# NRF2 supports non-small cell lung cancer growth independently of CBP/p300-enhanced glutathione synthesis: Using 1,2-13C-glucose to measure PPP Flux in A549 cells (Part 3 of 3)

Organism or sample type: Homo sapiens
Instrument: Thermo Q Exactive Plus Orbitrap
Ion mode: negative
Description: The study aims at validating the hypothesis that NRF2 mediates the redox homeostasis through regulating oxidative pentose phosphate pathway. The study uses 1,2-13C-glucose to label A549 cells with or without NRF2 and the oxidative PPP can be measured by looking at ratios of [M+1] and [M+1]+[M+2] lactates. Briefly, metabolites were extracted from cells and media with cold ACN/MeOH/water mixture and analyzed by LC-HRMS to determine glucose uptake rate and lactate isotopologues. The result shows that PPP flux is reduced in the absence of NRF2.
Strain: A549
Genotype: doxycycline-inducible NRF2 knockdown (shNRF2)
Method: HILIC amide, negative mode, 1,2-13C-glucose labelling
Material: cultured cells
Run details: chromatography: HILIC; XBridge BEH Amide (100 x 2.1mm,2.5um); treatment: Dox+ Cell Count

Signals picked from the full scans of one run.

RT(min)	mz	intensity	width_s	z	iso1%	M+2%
4.23	60.016	9.6e6	1	-	-	-
4.23	127.000	1.2e8	28	1	3	1
4.24	108.011	1.1e7	2	-	-	-
4.24	358.995	5.7e6	11	1	13	-
4.24	140.961	5.2e6	2	1	5	-
4.24	190.015	2.7e7	2	1	4	5
4.24	354.022	9.8e6	2	1	10	-
4.24	436.025	8.8e6	2	1	14	-
4.24	272.019	6.0e6	2	-	-	-
4.24	518.028	5.4e6	2	1	17	-
4.25	209.004	1.6e7	22	-	-	-
4.25	291.008	4.8e7	22	1	8	-
4.25	140.962	6.1e6	1	-	-	-
4.25	124.000	5.7e6	6	-	-	-
4.25	60.016	7.3e6	1	-	-	-
4.27	455.014	3.7e7	20	-	-	-
4.27	498.056	1.7e7	3	1	13	11
4.27	580.059	1.1e7	2	1	23	12
4.27	252.046	1.1e7	2	1	9	7
4.27	130.050	9.5e6	4	1	6	-
4.27	662.063	7.0e6	2	1	21	11
4.27	156.027	6.6e6	2	-	-	-
4.27	61.227	5.2e6	4	-	-	-
4.28	170.043	6.6e7	2	1	6	7
4.28	88.039	4.1e7	3	-	-	-
4.28	416.053	2.5e7	3	1	13	10
4.28	334.050	2.3e7	2	1	12	9
4.28	212.054	8.8e6	4	1	10	-
4.30	212.065	1.3e7	2	1	7	-
4.31	373.011	5.0e7	21	-	-	-
4.31	634.039	1.1e7	19	1	27	5
4.31	701.024	6.9e6	15	-	-	-
4.31	141.070	6.1e6	6	-	-	-
4.31	715.039	2.7e7	20	-	-	-
4.31	141.010	7.2e6	9	-	-	-
4.33	60.016	7.4e6	2	-	-	-
4.33	797.042	6.2e6	14	-	-	-
4.33	387.026	2.7e8	21	1	11	-
4.33	305.023	2.7e8	27	1	9	2
4.33	469.029	1.8e8	20	1	14	3
4.33	551.033	1.1e8	20	1	16	4
4.33	537.017	2.5e7	20	-	-	-
4.33	619.020	1.3e7	20	-	-	-
4.33	61.227	6.1e6	5	-	-	-
4.33	716.043	6.0e6	16	-	-	-
4.33	374.014	5.1e6	21	-	-	-
4.34	633.036	5.7e7	20	-	-	-
4.35	223.020	1.3e8	28	-	-	-
4.35	60.016	9.1e6	1	-	-	-
4.35	140.961	6.3e6	4	-	-	-
4.36	200.053	2.7e7	4	1	6	-
4.36	118.050	1.1e7	3	1	7	-
4.38	224.023	9.1e6	28	-	-	-
4.38	60.016	7.6e6	2	-	-	-
4.39	389.031	6.9e6	26	-	-	-
4.39	141.011	6.8e6	9	-	-	-
4.41	170.043	1.4e7	2	1	5	-
4.41	141.070	6.4e6	6	-	-	-
4.41	334.050	6.3e6	2	1	10	-
4.41	156.027	2.7e7	3	1	7	-
4.41	402.037	1.4e7	3	1	13	-
4.41	320.034	1.1e7	3	1	11	-
4.41	88.039	1.0e7	3	1	3	-
4.41	484.040	9.8e6	3	1	15	5
4.41	416.053	6.0e6	2	1	13	-
4.42	566.044	7.1e6	3	1	21	-
4.42	74.023	7.1e6	3	1	7	-
4.42	238.031	5.1e6	2	1	8	-
4.43	124.000	5.5e6	9	-	-	-
4.45	140.961	6.2e6	4	-	-	-
4.45	141.010	7.1e6	6	-	-	-
4.48	216.099	1.3e7	2	1	8	-
4.48	298.102	7.9e6	2	1	11	-
4.49	60.016	9.9e6	4	-	-	-
4.49	141.010	6.4e6	7	-	-	-
4.49	227.065	4.3e7	3	1	8	1
4.49	145.061	3.4e7	3	1	6	-
4.49	309.068	1.3e7	3	1	10	-
4.49	391.071	1.1e7	3	1	13	-
4.49	473.074	9.5e6	3	1	13	-
4.49	174.040	8.8e6	2	1	9	18
4.49	555.077	6.2e6	3	1	16	-
4.50	142.019	3.8e7	28	-	-	-
4.50	141.070	6.4e6	6	-	-	-
4.52	104.034	1.3e7	1	-	-	-
4.53	186.038	3.2e7	3	1	10	3
4.53	268.042	5.1e6	3	-	-	-
4.54	131.045	2.1e7	1	1	5	-
4.55	213.049	2.9e7	3	1	7	-
4.55	377.056	8.1e6	3	1	10	-
4.55	295.052	7.4e6	3	1	11	-
4.55	140.961	6.0e6	4	1	7	-
4.55	459.059	7.3e6	3	1	14	-
4.56	60.016	9.9e6	1	-	-	-
4.57	596.050	5.5e6	3	1	28	19
4.57	306.077	2.9e7	2	1	18	17
4.57	148.052	1.6e7	1	-	-	-
4.57	514.047	1.1e7	3	1	22	13
4.58	328.059	2.5e7	2	1	18	15
4.58	410.062	2.1e7	2	1	19	14
4.58	432.044	1.6e7	3	1	19	16
4.58	350.041	1.3e7	2	1	16	17
4.58	578.044	1.0e7	3	1	29	29
4.58	128.034	5.7e6	2	1	18	24
4.59	146.045	8.4e7	2	1	15	24
4.59	250.031	3.5e7	2	1	19	25
4.59	168.027	3.2e7	2	1	17	24
4.59	332.034	2.1e7	3	1	22	27
4.59	228.049	1.4e7	2	1	20	23
4.59	496.040	1.2e7	3	1	27	26
4.59	102.055	5.6e6	2	-	-	-
4.59	414.037	1.7e7	3	1	21	29
4.60	60.016	9.4e6	1	-	-	-
4.60	141.010	7.0e6	8	-	-	-
4.61	60.016	1.1e7	8	-	-	-
4.63	141.016	8.6e8	28	-	-	-
4.63	179.055	1.1e8	3	1	7	2
4.63	715.039	1.7e7	4	1	23	-
4.63	60.016	9.2e6	1	-	-	-
4.63	143.020	8.1e6	28	-	-	-
4.63	634.039	6.4e6	4	1	32	-
4.63	239.077	7.8e7	3	1	8	3
4.63	225.061	6.8e6	3	1	10	-
4.64	236.015	8.3e6	2	1	22	18
4.64	132.029	1.5e7	3	1	16	-
4.64	318.018	6.7e6	2	1	18	23
4.64	400.021	5.3e6	2	1	21	25
4.67	96.968	6.7e7	1	-	-	-
4.67	528.967	1.1e7	2	1	13	-
4.67	610.970	5.5e6	2	1	13	-
4.67	364.961	3.5e7	4	1	6	2
4.67	446.964	2.0e7	2	1	9	3
4.68	424.899	1.5e7	4	1	5	3
4.68	506.902	8.7e6	4	1	7	-
4.68	282.958	5.5e7	4	1	5	2
4.68	260.976	4.1e7	4	1	5	-
4.68	342.896	2.1e7	4	1	4	3
4.68	484.837	9.8e6	3	-	-	-
4.69	178.972	1.2e8	4	1	2	1
4.69	78.958	8.0e7	2	-	-	-
4.69	298.932	2.1e7	4	1	2	-
4.69	260.892	1.5e7	4	-	-	-
4.69	462.855	1.1e7	4	1	4	-
4.69	200.954	9.5e6	5	-	-	-
4.69	522.792	9.4e6	3	1	4	-
4.69	268.942	8.1e6	4	1	4	-
4.69	402.917	7.2e6	4	-	-	-
4.69	432.844	5.2e6	3	-	-	-
4.69	216.928	4.0e7	5	-	-	-
4.69	336.888	1.6e7	4	-	-	-
4.69	500.810	1.6e7	3	1	3	2
4.69	320.914	1.6e7	4	-	-	-
4.69	358.870	1.6e7	3	-	-	-
4.69	198.917	1.4e7	5	-	-	-
4.69	380.851	1.3e7	3	-	-	-
4.69	620.769	7.6e6	2	-	-	-
4.69	451.822	5.4e6	3	1	6	-
4.70	96.968	3.2e8	4	1	0	1
4.70	478.828	1.7e7	3	1	2	3
4.70	456.847	1.3e7	2	-	-	-
4.70	598.787	8.1e6	2	-	-	-
4.70	576.805	7.1e6	2	-	-	-
4.70	380.935	6.6e6	4	1	9	-
4.70	78.958	8.0e7	3	-	-	-
4.70	238.910	1.1e7	4	-	-	-
4.70	440.873	1.0e7	3	-	-	-
4.71	164.956	1.2e7	4	-	-	-
4.71	125.042	8.2e6	1	1	12	8
4.72	387.026	3.6e7	2	1	11	2
4.72	142.019	2.2e7	3	-	-	-
4.72	469.029	1.2e7	2	1	14	-
4.72	373.011	6.6e6	2	-	-	-
4.72	266.984	6.2e6	2	-	-	-
4.72	289.049	5.5e6	1	1	10	-
4.73	60.016	1.3e7	1	-	-	-
4.73	125.042	2.0e7	2	1	5	3
4.73	162.998	6.9e6	2	-	-	-
4.74	314.906	1.1e7	3	-	-	-
4.75	329.030	5.4e6	3	1	16	-
4.75	96.968	2.6e8	4	-	-	-
4.75	194.946	9.8e7	3	-	-	-
4.75	78.958	7.6e7	1	-	-	-
4.75	176.935	7.3e7	3	-	-	-
4.75	292.924	5.6e6	3	-	-	-
4.76	168.990	6.3e6	3	1	6	-
4.76	78.958	6.8e7	3	-	-	-
4.77	88.039	6.5e6	2	-	-	-
4.78	608.082	2.2e7	2	-	-	-
4.78	609.085	1.5e7	2	-	-	-
4.78	610.088	1.4e7	2	-	-	-
4.78	611.091	9.6e6	3	-	-	-
4.78	606.075	8.7e6	3	-	-	-
4.78	612.095	6.5e6	2	1	50	27
4.78	607.078	6.5e6	2	-	-	-
4.79	174.946	1.0e7	5	-	-	-
4.80	88.039	6.5e6	4	-	-	-
4.81	196.894	1.2e7	6	-	-	-
4.82	112.936	6.3e6	2	-	-	-
4.83	96.968	7.7e7	2	-	-	-
4.84	401.061	3.5e7	3	1	16	15
4.84	303.084	1.6e8	2	1	15	14
4.84	285.073	6.1e7	2	1	15	12
4.85	459.066	1.2e7	2	1	23	-
4.85	461.073	1.5e7	2	1	17	15
4.85	156.981	8.0e6	2	-	-	-
4.86	154.974	7.9e6	5	1	7	-
4.86	96.959	7.7e6	3	-	-	-
4.87	471.066	8.8e6	2	1	23	-
4.87	473.072	7.7e6	2	1	16	14
4.87	184.985	6.6e6	3	1	6	-
4.87	60.016	1.3e7	11	1	1	-
4.88	96.968	5.1e7	5	1	0	-
4.88	166.974	1.6e7	2	1	6	-
4.88	168.981	1.1e7	2	1	2	-
4.88	401.051	1.1e7	2	1	15	13
4.89	264.943	1.6e7	2	1	6	5
4.89	266.949	1.1e7	2	1	2	4
4.89	568.058	7.0e6	3	-	-	-
4.89	194.927	4.8e7	2	1	0	9
4.89	567.055	1.1e7	3	-	-	-
4.89	176.926	7.2e6	3	-	-	-
4.90	78.958	3.1e7	3	-	-	-
4.90	96.959	1.9e8	2	1	0	5
4.91	210.028	2.0e7	2	1	5	1
4.91	358.997	8.9e6	2	1	6	4
4.91	261.029	1.0e7	3	1	6	2
4.94	168.042	7.0e6	3	1	5	-
4.94	248.973	1.9e7	194	-	-	-
4.94	154.027	1.1e7	3	-	-	-
4.94	115.003	5.4e6	5	-	-	-
4.95	354.062	7.6e6	2	1	17	14
4.96	60.016	1.3e7	5	-	-	-
4.96	135.020	1.3e7	7	-	-	-
4.97	189.051	8.3e6	2	1	12	9
4.99	140.011	1.0e7	2	-	-	-
5.00	96.968	3.0e7	5	-	-	-
5.01	265.043	7.7e7	3	1	0	2
5.01	531.093	1.1e7	2	1	1	4
5.02	60.016	1.3e7	2	-	-	-
5.02	363.020	7.4e6	3	-	-	-
5.06	247.057	1.2e7	2	1	17	14
5.06	229.046	5.6e6	2	1	18	13
5.07	133.013	1.2e8	3	1	17	18
5.07	115.003	9.0e6	2	1	15	17
5.07	88.987	7.7e6	4	1	2	1
5.08	78.958	1.1e7	7	-	-	-
5.09	168.042	8.4e7	5	1	4	1
5.09	228.064	1.5e7	4	1	7	-
5.09	60.016	1.1e7	1	-	-	-
5.09	243.083	8.2e6	5	-	-	-
5.10	320.062	2.7e8	3	1	18	20
5.10	302.052	1.4e8	3	1	18	20
5.10	242.080	1.0e8	5	-	-	-
5.10	240.051	2.4e7	3	1	20	16
5.10	60.016	1.3e7	2	-	-	-
5.10	110.024	1.3e7	3	1	14	9
5.10	324.076	1.2e7	3	1	27	13
5.10	503.129	1.1e7	2	1	20	21
5.10	78.958	1.1e7	2	-	-	-
5.10	306.065	5.8e6	3	1	29	14
5.11	88.987	7.0e6	2	-	-	-
5.12	96.968	1.3e7	2	-	-	-
5.12	78.958	9.3e6	3	-	-	-
5.13	60.016	1.3e7	2	-	-	-
5.13	88.987	8.8e6	1	-	-	-
5.15	96.968	1.4e7	3	-	-	-
5.17	88.987	1.1e7	6	1	3	-
5.19	60.016	1.3e7	4	-	-	-
5.23	305.069	2.0e7	2	2	35	-
5.23	611.145	7.1e6	2	1	39	-
5.23	306.073	5.5e6	2	2	40	-
5.25	88.987	8.1e6	1	-	-	-
5.27	88.987	9.4e6	1	-	-	-
5.29	60.016	1.3e7	2	-	-	-
5.29	88.987	1.1e7	1	-	-	-
5.30	60.016	1.3e7	1	-	-	-
5.32	88.987	1.1e7	2	-	-	-
5.34	60.016	1.3e7	2	-	-	-
5.34	193.026	8.9e6	13	1	16	-
5.35	191.019	1.9e7	14	1	18	-
5.37	131.082	5.1e6	1	-	-	-
5.38	135.020	1.7e7	20	-	-	-
5.39	131.082	8.6e6	1	1	6	-
5.39	60.016	1.4e7	3	-	-	-
5.39	173.104	5.4e7	4	1	7	-
5.39	96.968	9.1e6	10	-	-	-
5.40	60.016	1.3e7	1	-	-	-
5.41	145.097	1.2e7	4	1	7	-
5.46	60.016	1.3e7	2	-	-	-
5.47	135.020	1.4e7	2	-	-	-
5.48	60.016	1.3e7	4	-	-	-
5.51	135.020	1.3e7	2	-	-	-
5.53	60.016	1.4e7	3	-	-	-
5.53	135.020	1.2e7	5	-	-	-
5.57	191.019	2.2e7	32	-	-	-
5.57	193.026	1.0e7	30	-	-	-
5.59	60.016	1.3e7	2	-	-	-
5.62	60.016	1.3e7	1	-	-	-
5.62	96.968	7.4e6	1	-	-	-
5.62	135.020	1.2e7	39	-	-	-
5.63	60.016	1.3e7	2	-	-	-
5.64	96.968	7.5e6	27	-	-	-
5.68	60.016	1.3e7	3	-	-	-
5.70	61.017	5.1e6	2	-	-	-
5.75	60.016	1.4e7	4	-	-	-
5.77	60.016	1.3e7	1	-	-	-
5.78	60.016	1.3e7	3	-	-	-
5.82	60.016	1.3e7	2	-	-	-
5.84	60.016	1.2e7	1	-	-	-
5.85	60.016	1.3e7	3	-	-	-
5.89	60.016	1.3e7	2	-	-	-
5.90	60.016	1.3e7	2	-	-	-
5.99	61.017	5.5e6	9	-	-	-
6.00	60.016	1.3e7	2	-	-	-
6.03	60.016	1.3e7	1	-	-	-
6.06	61.987	5.8e6	3	-	-	-
6.08	61.987	5.6e6	7	-	-	-
6.08	61.017	5.4e6	2	-	-	-
6.16	60.016	1.3e7	1	-	-	-
6.17	60.016	1.4e7	4	-	-	-
6.22	60.016	1.3e7	1	-	-	-
6.22	61.017	5.1e6	2	-	-	-
6.23	60.016	1.4e7	1	-	-	-
6.23	61.987	5.1e6	2	-	-	-
6.27	60.016	1.3e7	2	-	-	-
6.27	61.987	5.1e6	4	-	-	-
6.28	60.016	1.3e7	1	-	-	-
6.28	61.017	5.1e6	1	-	-	-
6.32	60.016	1.2e7	2	-	-	-
6.32	61.017	5.4e6	5	-	-	-
6.33	60.016	1.3e7	3	1	1	-
6.37	60.016	1.3e7	2	-	-	-
6.37	61.017	5.4e6	3	-	-	-
6.38	61.987	5.3e6	3	-	-	-
6.42	60.016	1.4e7	2	1	1	-
6.46	60.016	1.4e7	3	-	-	-
6.46	61.987	5.2e6	3	-	-	-
6.49	61.017	5.3e6	2	-	-	-
6.50	60.016	1.3e7	4	-	-	-
6.53	60.016	1.3e7	3	-	-	-
6.59	60.016	1.3e7	2	-	-	-
6.59	60.016	1.2e7	2	-	-	-
6.62	61.017	5.4e6	3	-	-	-
6.63	60.016	1.3e7	4	-	-	-
6.64	61.987	5.1e6	4	-	-	-
6.65	61.017	5.3e6	1	-	-	-
6.66	60.016	1.3e7	4	-	-	-
6.68	61.017	5.2e6	2	-	-	-
6.73	60.016	1.3e7	1	-	-	-
6.76	61.017	5.5e6	8	-	-	-
6.77	60.016	1.3e7	5	-	-	-
6.78	61.987	5.1e6	3	-	-	-
6.79	60.016	1.3e7	2	-	-	-
6.82	60.016	1.3e7	4	-	-	-
6.85	61.017	5.2e6	1	-	-	-
6.91	60.016	1.3e7	2	-	-	-
6.93	61.987	5.3e6	2	-	-	-
6.93	60.016	1.3e7	2	-	-	-
6.97	61.017	5.3e6	1	-	-	-
6.97	61.987	5.4e6	4	-	-	-
6.98	60.016	1.3e7	3	-	-	-
6.99	116.927	5.4e6	155	-	-	-
7.01	60.016	1.3e7	3	-	-	-
7.03	60.016	1.2e7	1	-	-	-
7.03	61.987	5.1e6	1	-	-	-
7.04	60.016	1.3e7	1	-	-	-
7.07	61.017	5.3e6	2	-	-	-
7.07	201.025	3.2e7	33	-	-	-
7.08	60.016	1.4e7	2	1	1	-
7.10	60.016	1.2e7	2	1	1	-
7.11	61.987	5.3e6	4	-	-	-
7.11	61.017	5.4e6	3	-	-	-
7.14	61.017	5.2e6	1	-	-	-
7.16	61.017	5.2e6	1	-	-	-
7.17	60.016	1.3e7	1	-	-	-
7.18	61.017	5.3e6	2	-	-	-
7.21	61.987	5.1e6	2	-	-	-
7.22	60.016	1.3e7	6	-	-	-
7.24	61.987	5.1e6	3	-	-	-
7.26	61.017	5.1e6	1	-	-	-
7.31	60.016	1.3e7	4	-	-	-
7.32	60.016	1.2e7	1	1	1	-
7.33	61.017	5.3e6	5	-	-	-
7.33	61.987	5.3e6	6	-	-	-
7.34	60.016	1.3e7	3	-	-	-
7.37	60.016	1.3e7	1	1	1	-
7.37	61.017	5.1e6	1	-	-	-
7.39	60.016	1.3e7	3	1	1	-
7.40	61.017	5.2e6	5	-	-	-
7.46	61.017	5.4e6	5	-	-	-
7.46	60.016	1.3e7	3	-	-	-
7.48	60.016	1.3e7	1	-	-	-
7.49	60.016	1.2e7	1	-	-	-
7.53	61.017	5.1e6	2	-	-	-
7.54	60.016	1.4e7	2	1	1	-
7.55	60.016	1.3e7	2	1	1	-
7.60	60.016	1.3e7	2	1	1	-
7.63	60.016	1.2e7	1	-	-	-
7.64	60.016	1.3e7	1	-	-	-
7.64	61.017	5.2e6	4	-	-	-
